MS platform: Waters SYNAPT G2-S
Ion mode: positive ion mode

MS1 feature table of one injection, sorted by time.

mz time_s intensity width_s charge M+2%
814.333 867 7.9e3 42 - -
837.571 867 6.3e3 25 - -
795.897 867 6.2e3 35 2 -
839.460 867 5.4e3 21 - -
838.978 867 5.1e3 46 - -
835.874 867 4.6e3 60 - -
795.835 867 4.3e3 42 - -
814.425 867 4.0e3 25 - -
836.711 867 3.7e3 34 - -
794.541 867 3.5e3 51 - -
816.676 867 3.3e3 37 - -
837.698 867 3.1e3 44 2 -
814.404 871 7.3e3 47 - -
548.800 871 4.8e3 21 - -
848.355 871 3.8e3 52 - -
797.786 871 3.6e3 26 - -
834.810 871 3.3e3 21 - -
835.682 871 2.8e3 60 - -
820.792 876 1.0e4 14 - -
821.191 876 9.3e3 17 - -
815.417 876 3.6e3 37 - -
841.681 876 3.5e3 34 - -
838.104 876 3.1e3 34 - -
817.677 876 2.9e3 30 - -
848.563 876 2.9e3 47 - -
811.745 876 2.5e3 39 - -
820.601 879 4.7e3 35 - -
782.400 879 4.7e3 26 - -
829.056 879 3.0e3 35 - -
803.501 879 2.9e3 25 - -
769.517 879 2.9e3 39 - -
679.061 885 1.5e4 21 - -
791.905 885 1.4e4 21 3 -
678.920 885 1.2e4 21 - -
679.206 885 1.2e4 16 - -
679.349 885 9.1e3 30 - -
791.741 885 8.5e3 25 3 -
845.858 885 6.2e3 35 - -
846.060 885 5.7e3 65 - -
804.004 885 5.6e3 30 - -
769.149 885 4.3e3 56 - -
730.728 885 4.0e3 25 - -
835.511 885 3.9e3 46 - -
842.039 885 3.5e3 42 - -
746.547 885 3.5e3 60 - -
798.396 885 3.3e3 35 - -
813.959 885 3.2e3 51 - -
847.404 885 2.9e3 30 - -
803.702 888 8.1e3 12 - -
803.602 888 5.4e3 34 - -
834.426 888 4.5e3 30 - -
689.199 888 3.7e3 42 - -
744.763 888 3.0e3 37 - -
803.899 892 4.7e3 65 - -
830.681 892 4.6e3 42 - -
803.806 892 4.2e3 25 - -
846.169 892 3.9e3 68 - -
830.556 892 3.5e3 30 2 -
828.107 892 3.3e3 35 - -
825.241 892 3.3e3 35 - -
746.632 892 3.1e3 39 1 -
849.393 892 2.9e3 30 - -
820.420 892 2.7e3 42 - -
849.143 892 2.7e3 30 - -
828.297 897 7.3e3 30 1 -
762.067 897 5.5e3 21 - -
831.114 897 4.7e3 35 - -
845.964 897 4.3e3 35 - -
769.236 897 4.1e3 35 - -
819.040 897 4.0e3 93 - -
836.670 897 3.2e3 21 - -
803.407 897 3.2e3 37 - -
825.430 897 2.9e3 30 - -
770.730 901 1.9e4 17 - -
770.562 901 1.7e4 22 3 -
660.912 901 1.4e4 22 - -
771.067 901 1.3e4 17 - -
660.768 901 1.2e4 17 - -
660.626 901 1.1e4 12 - -
842.246 901 6.7e3 17 - -
661.055 901 6.3e3 12 - -
761.904 901 5.9e3 30 3 -
830.798 901 5.4e3 30 1 -
661.200 901 4.5e3 12 - -
830.864 901 4.0e3 44 - -
819.246 901 3.9e3 35 - -
825.041 901 3.7e3 30 - -
830.422 901 2.9e3 42 3 -
785.235 901 2.9e3 35 - -
770.394 906 5.4e3 30 - -
771.056 906 4.8e3 30 3 -
798.661 906 3.3e3 26 - -
830.436 906 2.8e3 30 - -
769.051 906 2.6e3 34 - -
746.379 909 5.7e3 77 - -
500.244 909 4.4e3 26 - -
814.416 909 4.3e3 30 - -
798.406 909 3.8e3 21 - -
638.725 909 2.5e3 21 - -
814.142 914 6.5e3 21 - -
814.320 914 4.3e3 30 - -
476.275 914 3.4e3 30 - -
515.764 914 3.2e3 30 - -
840.637 914 2.5e3 21 - -
688.964 918 3.9e3 21 - -
297.144 918 3.4e3 33 - -
689.037 918 3.1e3 12 - -
298.187 922 1.4e4 68 1 -
239.114 922 1.1e4 68 - -
363.116 922 7.7e3 16 - -
118.086 922 3.4e3 45 - -
251.114 922 3.3e3 29 - -
310.187 922 3.2e3 21 - -
193.131 922 2.6e3 33 - -
832.238 927 1.1e5 29 1 65
246.181 927 1.6e4 29 1 -
381.251 930 2.6e3 41 - -
761.599 935 2.7e3 37 1 -
813.634 939 7.1e3 25 1 -
799.618 939 3.1e3 24 1 -
814.632 939 2.8e3 13 - -
281.051 944 1.3e4 182 1 22
801.633 944 7.8e3 29 1 -
839.648 944 4.9e3 21 1 -
787.616 944 4.7e3 29 1 -
775.618 944 4.4e3 21 1 -
503.106 944 4.1e3 223 1 -
415.035 944 3.9e3 273 - -
326.965 944 2.8e3 125 - -
355.069 947 1.7e4 158 1 22
815.648 947 1.4e4 24 1 -
841.665 947 1.4e4 29 1 -
789.634 947 8.3e3 29 1 20
429.087 947 7.7e3 129 1 -
827.649 947 6.8e3 24 1 -
207.032 947 4.0e3 95 1 -
780.705 947 3.4e3 25 1 -
792.704 947 3.1e3 24 1 -
266.999 947 2.6e3 116 1 -
829.665 951 1.4e4 25 1 -
803.650 951 1.2e4 25 1 16
820.735 951 7.7e3 21 1 -
341.017 951 7.3e3 121 1 26
794.720 951 7.2e3 25 1 -
768.704 951 4.6e3 29 1 -
846.755 951 4.2e3 21 1 -
806.719 951 3.6e3 24 1 -
843.680 956 2.0e4 37 1 -
817.664 956 1.7e4 24 1 21
808.735 956 9.2e3 24 1 -
834.749 956 6.6e3 29 1 -
523.470 956 6.5e3 33 1 -
782.719 956 6.5e3 24 1 21
549.485 956 5.3e3 29 1 -
601.516 956 2.7e3 29 - -
831.679 959 1.7e4 25 1 19
822.750 959 1.3e4 25 1 -
810.751 959 1.2e4 29 1 21
848.767 959 1.2e4 25 1 -
796.736 959 1.2e4 25 1 20
836.766 959 9.0e3 29 1 -
537.485 959 6.3e3 37 1 -
563.500 959 3.3e3 29 1 -
575.500 959 3.2e3 29 1 -
845.694 964 1.7e4 29 1 23
551.501 964 9.9e3 37 1 -
577.517 964 7.0e3 37 1 -
603.531 964 4.5e3 34 1 -
824.766 968 1.5e4 29 1 18
838.781 968 7.8e3 33 1 -
565.516 968 4.1e3 37 1 -
668.615 968 2.6e3 41 1 -
209.171 973 3.3e3 65 - -
579.531 973 3.1e3 54 1 -
209.167 988 4.8e3 82 - -
268.263 997 4.9e3 331 - -
752.229 1014 2.9e3 99 - -
522.595 1014 2.5e3 99 - -
763.215 1026 4.4e3 170 1 -
133.086 1026 2.5e3 269 - -
758.219 1031 8.5e4 258 1 58
684.200 1031 8.0e4 254 1 -
613.180 1031 6.9e3 302 - -
664.454 1031 5.9e3 240 1 -
686.199 1043 4.0e4 249 1 -
688.197 1063 7.7e3 211 - -
308.185 1067 4.5e3 266 - -
538.162 1067 4.1e3 237 - -
537.164 1089 5.7e3 298 - -
214.253 1092 2.7e3 254 - -
614.179 1101 3.0e3 269 - -
327.201 1104 2.7e3 239 - -
324.325 1121 2.8e3 351 1 -
240.232 1142 9.4e3 322 - -
217.105 1175 3.7e3 256 - -
723.510 1175 2.8e3 376 - -
752.233 1262 3.9e3 377 - -
779.153 1312 2.6e3 53 - -
836.243 1382 2.8e3 24 - -
705.129 1428 4.0e3 165 - -
